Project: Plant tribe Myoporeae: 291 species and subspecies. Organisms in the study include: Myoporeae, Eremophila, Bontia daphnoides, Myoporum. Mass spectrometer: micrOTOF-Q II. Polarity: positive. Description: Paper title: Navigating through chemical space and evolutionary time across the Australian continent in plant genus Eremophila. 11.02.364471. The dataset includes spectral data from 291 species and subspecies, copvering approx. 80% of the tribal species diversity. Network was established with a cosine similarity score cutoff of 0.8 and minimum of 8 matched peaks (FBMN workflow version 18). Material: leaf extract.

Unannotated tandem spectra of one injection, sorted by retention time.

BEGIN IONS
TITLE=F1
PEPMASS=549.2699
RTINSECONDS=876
83.048 100
135.117 12
151.075 36
152.079 13
181.120 15
183.069 12
200.249 8
219.132 9
232.137 9
249.150 9
263.136 9
303.123 42
415.160 8
451.172 41
451.307 8
452.174 13
504.256 12
505.298 9
END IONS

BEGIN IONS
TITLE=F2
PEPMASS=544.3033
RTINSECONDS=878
83.049 100
84.052 7
151.076 12
166.086 5
181.123 6
183.066 9
263.130 5
311.128 5
328.157 6
330.133 17
382.233 4
409.201 4
410.197 10
428.206 19
429.208 4
508.267 12
509.265 6
526.278 5
END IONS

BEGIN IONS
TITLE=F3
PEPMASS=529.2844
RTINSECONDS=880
83.049 100
84.054 6
151.075 22
152.074 5
166.086 4
181.120 18
183.066 15
247.132 11
249.148 6
259.136 5
287.124 6
297.111 6
313.144 5
315.123 37
316.126 12
333.132 34
395.183 6
413.189 7
END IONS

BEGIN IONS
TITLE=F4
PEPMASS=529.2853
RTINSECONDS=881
83.049 100
84.053 7
135.116 5
151.075 20
181.122 13
183.065 15
247.132 9
249.145 5
259.134 5
287.129 5
297.117 5
313.138 8
315.124 46
316.124 9
333.134 39
334.135 10
395.183 6
413.192 6
END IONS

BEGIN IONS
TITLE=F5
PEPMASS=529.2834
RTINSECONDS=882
83.049 100
84.053 6
151.075 27
181.123 17
182.126 4
183.064 17
247.134 12
249.146 5
259.135 4
287.124 6
297.111 6
313.142 9
315.124 48
316.125 11
333.132 41
334.135 8
395.181 4
413.191 5
END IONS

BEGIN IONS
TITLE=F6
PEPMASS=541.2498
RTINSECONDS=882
83.049 100
84.054 4
151.075 5
166.086 10
181.124 9
183.063 10
245.115 4
263.127 6
302.172 3
328.153 8
330.133 17
384.215 6
409.204 4
410.197 8
428.210 13
508.268 7
509.248 6
526.286 4
END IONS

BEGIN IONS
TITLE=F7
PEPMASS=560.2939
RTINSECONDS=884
83.049 100
83.117 3
84.051 5
135.116 3
151.075 13
163.077 4
165.054 6
181.124 19
182.125 3
183.068 9
245.113 3
247.129 5
263.126 11
281.138 3
345.132 3
365.121 7
445.197 13
446.184 4
END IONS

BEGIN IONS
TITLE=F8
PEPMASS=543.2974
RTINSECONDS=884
83.049 100
84.051 6
151.075 15
166.086 9
181.122 11
183.066 4
263.128 4
302.176 3
328.151 5
330.131 12
333.133 3
384.213 4
409.197 3
410.195 7
428.205 11
429.205 4
508.266 6
509.255 5
END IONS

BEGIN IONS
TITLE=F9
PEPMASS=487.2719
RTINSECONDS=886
83.049 100
84.052 11
109.075 3
124.092 4
139.116 5
151.075 8
169.161 3
209.081 4
209.118 3
257.103 4
263.114 3
271.133 3
275.130 3
275.209 3
289.098 3
289.144 7
291.124 14
310.164 3
END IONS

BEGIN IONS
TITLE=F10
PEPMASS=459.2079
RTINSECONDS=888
83.049 31
84.052 3
95.012 12
105.034 2
151.075 66
152.078 7
171.116 3
179.070 100
179.153 2
180.074 14
181.078 2
181.123 3
285.076 4
372.108 2
END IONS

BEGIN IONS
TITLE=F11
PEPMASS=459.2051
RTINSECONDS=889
83.049 25
95.012 15
151.074 68
152.079 11
179.070 100
180.072 11
181.132 2
285.075 4
END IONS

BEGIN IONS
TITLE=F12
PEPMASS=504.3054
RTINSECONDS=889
83.049 100
83.108 3
84.053 2
135.118 9
151.077 5
167.101 3
181.126 5
271.135 5
289.137 4
291.121 16
292.128 2
313.169 2
331.169 3
333.137 3
371.185 7
389.188 19
391.180 2
423.654 2
END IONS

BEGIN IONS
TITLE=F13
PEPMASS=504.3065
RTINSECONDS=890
83.049 100
84.052 5
135.118 10
151.078 5
169.094 3
181.122 4
182.128 3
223.130 4
271.139 6
289.141 6
291.123 24
292.138 2
333.133 4
371.184 7
372.189 3
389.194 15
390.202 6
408.181 2
END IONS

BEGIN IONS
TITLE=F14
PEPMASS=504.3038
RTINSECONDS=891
83.049 100
83.110 3
84.053 3
135.117 4
136.122 3
151.076 6
181.124 5
209.083 2
271.129 7
289.143 5
291.119 11
292.126 2
333.134 2
371.183 6
372.181 3
387.204 2
389.195 21
390.190 4
END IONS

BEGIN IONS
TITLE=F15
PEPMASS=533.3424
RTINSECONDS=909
83.049 97
84.050 9
98.984 100
135.114 14
151.074 29
155.047 75
163.145 6
181.125 12
211.111 61
212.114 11
219.138 8
231.138 8
249.150 16
261.222 22
267.172 100
268.177 15
271.133 6
353.269 7
END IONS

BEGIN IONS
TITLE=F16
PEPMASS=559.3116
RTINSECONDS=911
83.048 100
84.051 5
151.075 46
163.074 5
181.122 19
183.067 13
245.119 6
247.134 8
263.124 7
281.141 5
344.151 14
345.148 7
346.128 79
347.135 11
365.130 6
444.200 56
445.203 15
447.202 5
END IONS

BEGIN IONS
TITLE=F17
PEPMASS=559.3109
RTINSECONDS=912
83.049 100
151.075 57
152.075 11
181.123 20
183.066 17
247.130 11
263.123 15
279.120 5
281.143 4
344.146 14
345.151 4
346.129 83
347.131 28
365.122 8
444.202 70
445.199 25
446.205 5
524.264 5
END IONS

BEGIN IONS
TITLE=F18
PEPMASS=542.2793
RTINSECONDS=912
83.049 100
84.054 5
135.115 3
151.076 13
181.123 15
182.078 3
235.134 7
247.130 4
299.163 4
303.121 3
317.174 11
329.136 3
344.145 5
346.129 53
347.131 9
379.224 4
444.201 12
445.193 7
END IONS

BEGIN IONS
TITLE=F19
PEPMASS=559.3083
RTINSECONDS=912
83.049 92
151.075 44
163.076 5
165.055 10
181.123 14
182.081 6
183.064 24
243.141 5
247.132 6
263.126 7
344.151 19
346.127 100
347.128 16
388.139 6
444.202 85
445.198 33
446.217 7
524.266 6
END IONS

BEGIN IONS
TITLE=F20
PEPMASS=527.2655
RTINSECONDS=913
81.070 3
83.049 100
84.052 6
135.119 3
139.111 2
151.074 15
161.098 3
163.069 3
181.123 18
182.127 4
183.063 4
217.121 3
273.113 14
274.118 3
329.139 3
409.191 3
429.192 4
509.249 3
END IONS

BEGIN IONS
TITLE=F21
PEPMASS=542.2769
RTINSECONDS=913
81.069 4
83.049 100
151.075 19
163.075 3
181.121 19
182.078 5
183.063 5
217.126 5
235.131 5
299.164 6
315.197 4
317.177 6
344.152 4
346.128 68
347.134 12
409.188 4
444.196 8
445.201 6
END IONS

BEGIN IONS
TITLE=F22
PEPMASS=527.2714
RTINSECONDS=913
81.069 3
83.049 100
84.052 7
135.116 3
151.077 12
152.076 2
181.122 18
183.064 4
229.121 3
273.112 11
311.124 2
329.136 4
429.186 2
END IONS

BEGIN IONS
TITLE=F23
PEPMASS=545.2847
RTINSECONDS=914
83.049 100
84.053 5
151.076 20
181.122 22
182.124 4
183.065 5
215.140 3
235.133 10
247.132 6
249.145 4
281.146 3
297.188 3
299.168 5
317.177 10
318.182 3
331.114 3
347.133 5
349.138 3
END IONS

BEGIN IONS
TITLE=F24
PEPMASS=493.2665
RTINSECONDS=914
81.068 4
83.049 100
84.052 6
95.012 5
109.066 5
135.118 5
147.080 6
149.096 6
151.075 99
152.079 7
181.121 6
184.075 5
229.118 4
241.122 6
267.130 4
283.171 11
375.193 11
393.201 6
END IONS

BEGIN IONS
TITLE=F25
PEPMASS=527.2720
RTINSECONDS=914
83.049 100
84.053 6
135.115 2
151.076 16
161.136 2
181.122 15
183.062 3
273.115 10
274.116 3
317.170 3
329.138 2
331.121 3
409.199 3
429.189 3
END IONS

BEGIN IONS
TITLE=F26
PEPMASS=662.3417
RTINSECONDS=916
83.050 100
136.952 9
151.076 15
163.117 11
181.086 10
181.128 35
182.129 10
263.131 38
264.133 12
286.143 20
366.204 32
367.209 9
384.212 19
399.196 14
400.205 17
401.226 10
618.339 12
662.333 17
END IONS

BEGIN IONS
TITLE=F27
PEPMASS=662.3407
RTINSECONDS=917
83.048 100
181.122 43
181.161 10
249.153 8
263.127 34
286.145 18
320.158 8
322.069 14
348.186 12
355.211 10
366.212 17
367.213 7
384.220 18
399.205 26
400.216 8
618.333 13
643.270 7
662.331 8
END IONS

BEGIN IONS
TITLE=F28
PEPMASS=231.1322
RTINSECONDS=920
83.049 100
84.055 4
93.067 4
95.014 48
96.016 4
105.067 8
109.067 5
118.074 3
121.031 6
121.063 3
121.101 13
133.071 5
135.081 6
145.099 3
149.095 7
158.097 5
159.080 4
173.098 3
END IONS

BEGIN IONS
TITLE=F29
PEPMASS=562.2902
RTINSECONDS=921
83.050 100
84.053 5
135.119 5
151.075 29
163.071 5
165.053 7
181.120 35
182.125 5
183.065 26
183.110 6
184.072 4
201.075 7
231.140 6
247.129 8
263.125 8
281.141 7
314.134 8
365.122 8
END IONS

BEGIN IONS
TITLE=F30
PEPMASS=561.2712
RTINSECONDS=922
83.049 100
84.053 6
151.075 37
163.074 6
165.056 6
181.122 27
183.066 26
245.114 6
247.132 10
263.124 9
264.142 4
281.138 8
314.139 4
346.126 7
347.135 4
365.124 10
366.133 4
444.202 5
END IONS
